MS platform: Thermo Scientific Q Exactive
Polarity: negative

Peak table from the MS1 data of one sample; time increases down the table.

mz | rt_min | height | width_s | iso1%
227.075 | 10.28 | 1.6e5 | 12 | -
299.137 | 10.28 | 1.3e5 | 10 | -
377.122 | 10.28 | 1.2e5 | 12 | -
169.833 | 10.28 | 9.9e4 | 17 | -
166.051 | 10.28 | 9.3e4 | 28 | -
355.093 | 10.28 | 9.1e4 | 14 | -
425.175 | 10.28 | 7.7e4 | 11 | -
308.044 | 10.28 | 6.9e4 | 17 | -
274.096 | 10.28 | 6.8e4 | 15 | -
223.798 | 10.28 | 6.3e4 | 15 | -
436.240 | 10.28 | 5.7e4 | 12 | -
304.052 | 10.28 | 5.6e4 | 14 | -
208.110 | 10.28 | 5.2e4 | 12 | -
117.019 | 10.30 | 3.0e5 | 68 | -
294.179 | 10.30 | 2.9e5 | 28 | -
146.908 | 10.30 | 2.7e5 | 55 | -
215.065 | 10.30 | 2.1e5 | 18 | -
306.049 | 10.30 | 2.1e5 | 15 | -
137.035 | 10.30 | 1.5e5 | 17 | -
221.018 | 10.30 | 1.3e5 | 11 | -
118.969 | 10.30 | 9.8e4 | 35 | -
157.872 | 10.30 | 9.3e4 | 14 | -
370.079 | 10.30 | 9.1e4 | 25 | -
161.035 | 10.30 | 7.5e4 | 37 | -
221.800 | 10.30 | 6.6e4 | 8 | -
93.046 | 10.30 | 6.1e4 | 8 | -
122.024 | 10.30 | 6.0e4 | 11 | -
159.869 | 10.30 | 5.5e4 | 8 | -
180.037 | 10.30 | 5.1e4 | 8 | -
267.982 | 10.30 | 4.7e4 | 12 | -
136.863 | 10.32 | 4.1e5 | 18 | -
146.045 | 10.32 | 2.4e5 | 10 | -
204.055 | 10.32 | 2.3e5 | 20 | -
116.972 | 10.32 | 2.2e5 | 53 | -
252.083 | 10.32 | 1.4e5 | 17 | -
148.906 | 10.32 | 1.3e5 | 27 | -
214.833 | 10.32 | 1.0e5 | 8 | -
399.142 | 10.32 | 9.8e4 | 17 | -
102.019 | 10.32 | 9.0e4 | 10 | -
354.102 | 10.32 | 8.6e4 | 14 | -
100.004 | 10.32 | 8.3e4 | 109 | -
225.169 | 10.32 | 7.3e4 | 15 | -
309.171 | 10.32 | 6.8e4 | 14 | -
134.024 | 10.32 | 5.7e4 | 22 | -
185.118 | 10.32 | 5.0e4 | 11 | -
130.070 | 10.35 | 3.7e5 | 12 | -
147.946 | 10.35 | 2.9e5 | 41 | -
130.109 | 10.35 | 2.2e5 | 8 | -
130.114 | 10.35 | 1.8e5 | 7 | -
130.059 | 10.35 | 1.6e5 | 10 | -
130.110 | 10.35 | 1.4e5 | 13 | -
130.105 | 10.35 | 1.4e5 | 18 | -
212.834 | 10.35 | 8.9e4 | 21 | -
103.956 | 10.35 | 6.6e4 | 10 | -
130.246 | 10.35 | 6.1e4 | 11 | -
144.066 | 10.35 | 6.1e4 | 54 | -
180.926 | 10.35 | 5.9e4 | 29 | -
352.212 | 10.35 | 5.3e4 | 17 | -
168.914 | 10.35 | 4.8e4 | 17 | -
171.831 | 10.35 | 4.8e4 | 15 | -
156.005 | 10.37 | 4.8e4 | 46 | -
198.892 | 10.37 | 4.8e4 | 6 | -
181.035 | 10.37 | 4.3e4 | 29 | -
120.016 | 10.39 | 1.3e5 | 62 | -
76.012 | 10.39 | 5.3e4 | 44 | -
118.051 | 10.39 | 4.9e4 | 50 | -
192.030 | 10.39 | 4.0e4 | 20 | -
129.056 | 10.42 | 3.6e5 | 116 | -
128.072 | 10.42 | 3.0e5 | 51 | -
99.009 | 10.42 | 6.3e4 | 30 | -
108.937 | 10.42 | 5.9e4 | 14 | -
110.025 | 10.42 | 4.6e4 | 10 | -
112.999 | 10.42 | 4.3e4 | 127 | -
312.038 | 10.42 | 4.0e4 | 48 | -
77.015 | 10.44 | 2.2e5 | 44 | -
181.009 | 10.44 | 1.4e5 | 64 | -
90.971 | 10.44 | 1.4e5 | 68 | -
150.948 | 10.44 | 8.2e4 | 89 | -
156.965 | 10.44 | 4.8e4 | 50 | -
175.984 | 10.46 | 2.4e5 | 42 | -
140.963 | 10.46 | 9.1e4 | 47 | -
204.970 | 10.46 | 7.7e4 | 63 | -
105.046 | 10.46 | 4.2e4 | 80 | -
141.070 | 10.51 | 9.0e4 | 6 | -
286.078 | 10.51 | 8.7e4 | 10 | -
159.023 | 10.51 | 5.4e4 | 32 | -
246.981 | 10.51 | 5.3e4 | 59 | -
199.055 | 10.53 | 3.0e5 | 25 | -
148.101 | 10.53 | 2.5e5 | 19 | -
112.985 | 10.53 | 1.2e5 | 146 | -
301.120 | 10.53 | 7.8e4 | 13 | -
105.979 | 10.53 | 5.4e4 | 21 | -
158.939 | 10.56 | 8.2e4 | 18 | -
151.061 | 10.56 | 5.5e4 | 16 | -
206.002 | 10.58 | 1.5e5 | 45 | -
264.022 | 10.58 | 8.9e4 | 39 | -
270.039 | 10.58 | 5.5e4 | 38 | -
100.040 | 10.60 | 1.5e5 | 24 | -
149.043 | 10.60 | 1.5e5 | 24 | -
222.012 | 10.60 | 1.1e5 | 29 | -
